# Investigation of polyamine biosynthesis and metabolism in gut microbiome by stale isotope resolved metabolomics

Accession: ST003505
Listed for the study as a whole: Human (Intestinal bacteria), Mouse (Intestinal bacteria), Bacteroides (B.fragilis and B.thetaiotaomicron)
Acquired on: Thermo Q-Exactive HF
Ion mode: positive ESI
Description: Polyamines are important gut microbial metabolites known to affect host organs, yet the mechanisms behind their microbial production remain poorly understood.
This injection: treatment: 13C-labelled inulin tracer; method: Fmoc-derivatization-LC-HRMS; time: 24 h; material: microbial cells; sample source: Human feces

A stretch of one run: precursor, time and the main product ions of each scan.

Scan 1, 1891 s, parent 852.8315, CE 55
HIGH (> 40 %): [98.7713, 94.4418]

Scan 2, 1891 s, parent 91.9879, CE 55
HIGH (> 40 %): [88.5525, 79.1711, 54.7823]

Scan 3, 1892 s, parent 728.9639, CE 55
HIGH (> 40 %): [197.0378, 155.8588, 152.7925, 124.4268, 99.8255, 76.0033, 54.5277]

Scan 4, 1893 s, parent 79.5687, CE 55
HIGH (> 40 %): [63.7335, 63.3205, 62.6201, 59.3996, 54.8480]

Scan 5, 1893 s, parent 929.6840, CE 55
HIGH (> 40 %): [548.2615, 138.5505, 118.3964, 88.0071]

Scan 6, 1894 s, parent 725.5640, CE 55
HIGH (> 40 %): [664.1107, 575.4208, 363.0139, 296.9691, 208.8539, 74.9838, 72.0164, 62.0697]

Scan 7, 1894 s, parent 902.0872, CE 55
HIGH (> 40 %): [255.0696, 117.9093, 112.0088, 110.9739]

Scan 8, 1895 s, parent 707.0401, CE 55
HIGH (> 40 %): [490.5685, 382.7634, 212.8707, 75.0345]

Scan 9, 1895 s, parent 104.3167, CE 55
HIGH (> 40 %): [99.1587, 96.7765, 78.5874, 65.1457, 64.8686, 53.8485, 53.3210]

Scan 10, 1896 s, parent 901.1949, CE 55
HIGH (> 40 %): [493.7260, 327.9423, 276.7517, 72.0450, 66.0483]

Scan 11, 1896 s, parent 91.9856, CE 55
HIGH (> 40 %): [89.3762, 87.4497, 55.6893]

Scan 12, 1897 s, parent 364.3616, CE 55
HIGH (> 40 %): [345.5875, 324.9203, 290.6322, 286.4238, 206.3095, 137.4754, 127.6126, 91.8390, 57.0951]

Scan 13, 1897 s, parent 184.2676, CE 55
HIGH (> 40 %): [81.2320, 61.5501, 59.5657]

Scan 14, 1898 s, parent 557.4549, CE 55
HIGH (> 40 %): [154.0468, 140.0460, 117.8583, 90.8947]

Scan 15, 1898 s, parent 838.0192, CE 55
HIGH (> 40 %): [592.3893, 540.8958, 422.3012, 285.9695, 64.9914]

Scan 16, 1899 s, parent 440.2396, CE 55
HIGH (> 40 %): [118.6664, 100.4129, 50.4387]

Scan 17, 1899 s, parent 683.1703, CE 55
HIGH (> 40 %): [594.7285, 505.1877, 347.7731, 203.8417]

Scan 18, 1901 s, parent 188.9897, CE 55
HIGH (> 40 %): [172.4792, 141.8919, 139.2459, 101.1197, 54.1032]

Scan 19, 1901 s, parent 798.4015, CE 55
HIGH (> 40 %): [691.1806, 637.8766, 610.1428, 499.3288, 281.0874, 180.0431, 80.9251]

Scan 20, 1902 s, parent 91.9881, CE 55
HIGH (> 40 %): [84.8280, 82.1364, 68.8916, 64.8945, 62.7757, 60.6352]

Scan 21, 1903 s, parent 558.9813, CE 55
HIGH (> 40 %): [303.4673, 227.1753, 141.2529, 65.8464, 54.7354]

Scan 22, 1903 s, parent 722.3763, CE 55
HIGH (> 40 %): [520.7036, 383.1826, 233.2598, 205.8053, 151.8844, 147.9341, 77.9681]

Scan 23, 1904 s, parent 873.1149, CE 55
HIGH (> 40 %): [275.5285, 200.5978, 199.9328, 175.3587, 175.1344, 140.3861, 87.5767, 79.6025, 73.0802, 72.2747, 69.8560, 61.5336]

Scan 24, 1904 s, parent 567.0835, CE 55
HIGH (> 40 %): [427.1562, 384.5898, 338.6487, 202.7027, 202.4520, 146.7774, 136.2842, 118.0916, 75.7189, 75.2813, 65.4991, 60.0515, 54.2058]

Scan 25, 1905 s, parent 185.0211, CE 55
HIGH (> 40 %): [156.9636, 143.4714, 138.1273]

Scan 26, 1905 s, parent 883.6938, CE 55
HIGH (> 40 %): [759.8261, 600.6075, 391.6732, 368.0796, 338.0958, 212.7742, 198.8927, 109.1468, 67.0901]

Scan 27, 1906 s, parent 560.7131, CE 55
HIGH (> 40 %): [545.1206, 307.3715, 300.7967, 129.1721, 68.0457, 60.0201, 50.0162]

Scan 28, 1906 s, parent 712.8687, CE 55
HIGH (> 40 %): [702.5219, 520.5329, 482.2461, 368.7610, 231.0967, 118.0694]

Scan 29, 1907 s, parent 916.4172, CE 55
HIGH (> 40 %): [444.7112, 433.5147, 270.8557, 169.1187]

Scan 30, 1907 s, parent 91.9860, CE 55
HIGH (> 40 %): [86.5707, 78.5271, 60.7455, 56.1797, 54.1465, 50.5663]

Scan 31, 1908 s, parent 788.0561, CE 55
HIGH (> 40 %): [633.6514, 595.0732, 574.0995, 367.2735, 172.8444, 110.1475]

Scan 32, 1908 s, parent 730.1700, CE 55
HIGH (> 40 %): [701.8483, 267.8763, 89.4162, 83.9876, 83.4550, 80.3395, 73.8327, 70.7327, 64.6231]

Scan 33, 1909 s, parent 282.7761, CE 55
HIGH (> 40 %): [267.4612, 196.7345, 191.1446, 121.5605, 106.8094, 83.7926, 78.9372, 71.2585, 70.6417]

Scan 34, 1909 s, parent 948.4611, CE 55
HIGH (> 40 %): [304.9358, 137.0989, 113.6650, 76.7857]

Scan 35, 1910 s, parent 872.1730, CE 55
HIGH (> 40 %): [718.8593, 377.9937, 341.7141, 340.2950, 267.7226, 209.9530, 144.8815]

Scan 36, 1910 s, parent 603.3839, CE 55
HIGH (> 40 %): [228.7249, 221.0186, 172.6106, 165.6399, 140.6905, 128.6097, 108.5575, 104.6741, 85.1366, 65.5645, 62.6949, 58.2502, 54.2689, 53.8061, 52.0202]

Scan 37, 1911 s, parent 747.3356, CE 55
HIGH (> 40 %): [645.1434, 280.5216, 168.5968, 145.1035, 132.7165, 94.4538, 88.3835, 85.5522, 83.1261, 79.0839, 61.3586, 58.1777, 54.7970]

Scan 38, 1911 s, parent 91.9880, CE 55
HIGH (> 40 %): [77.5504, 70.9315, 64.4670]

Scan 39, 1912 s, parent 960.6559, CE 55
HIGH (> 40 %): [689.4190, 569.2167, 365.8632, 223.7742, 216.9864, 110.0367, 105.0470]

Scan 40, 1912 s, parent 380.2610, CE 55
HIGH (> 40 %): [376.0274, 321.3491, 268.0020, 67.0022, 55.9535]

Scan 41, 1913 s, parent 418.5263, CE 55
HIGH (> 40 %): [85.2875, 82.0478, 81.5716, 65.6405, 54.4800]

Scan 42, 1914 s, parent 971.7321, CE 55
HIGH (> 40 %): [414.1855, 330.9838, 277.6861, 253.8571, 177.6776, 126.7624, 79.8129]

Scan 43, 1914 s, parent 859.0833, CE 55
HIGH (> 40 %): [345.3626, 208.5163, 113.3841, 101.6904, 81.8305, 75.5499, 75.3875, 74.2266, 73.0864, 72.2112, 70.2800]

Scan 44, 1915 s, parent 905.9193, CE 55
HIGH (> 40 %): [854.8076, 830.9131, 444.7226, 420.4749, 359.4063, 329.6698, 298.9146, 93.8666, 85.0331]

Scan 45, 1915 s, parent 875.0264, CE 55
HIGH (> 40 %): [563.5250, 556.6205, 260.9897, 257.2117, 224.8206, 137.0531]

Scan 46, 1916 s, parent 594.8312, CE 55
HIGH (> 40 %): [497.3091, 458.9023, 127.9513, 80.1054, 78.0324, 73.0255]

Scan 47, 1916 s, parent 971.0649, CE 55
HIGH (> 40 %): [652.5521, 225.7028, 73.4051]

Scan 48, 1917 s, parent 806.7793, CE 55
HIGH (> 40 %): [600.4814, 248.1530, 197.9971, 169.9577, 156.9374, 96.0969, 92.1005, 79.0359]

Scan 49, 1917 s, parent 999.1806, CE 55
HIGH (> 40 %): [842.0612, 726.9445, 173.2133, 82.9189]

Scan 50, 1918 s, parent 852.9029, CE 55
HIGH (> 40 %): [514.1168, 255.7969, 234.6874, 208.0893, 157.7784, 102.8051, 82.7643, 60.5066]

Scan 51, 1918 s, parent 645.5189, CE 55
HIGH (> 40 %): [347.6638, 309.6786, 216.1570, 146.8134, 126.0478, 88.0928]

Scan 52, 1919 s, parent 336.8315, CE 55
HIGH (> 40 %): [305.8574, 135.1311, 100.2995, 70.4367, 69.1830, 67.4454, 60.1231, 54.3747, 53.9143]

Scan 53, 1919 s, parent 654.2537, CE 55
HIGH (> 40 %): [412.0767, 407.2917, 399.2546, 215.9167, 72.9075]

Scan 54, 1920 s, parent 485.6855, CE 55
HIGH (> 40 %): [162.0277, 97.5833, 76.9410, 60.4129, 55.7492, 52.7146]
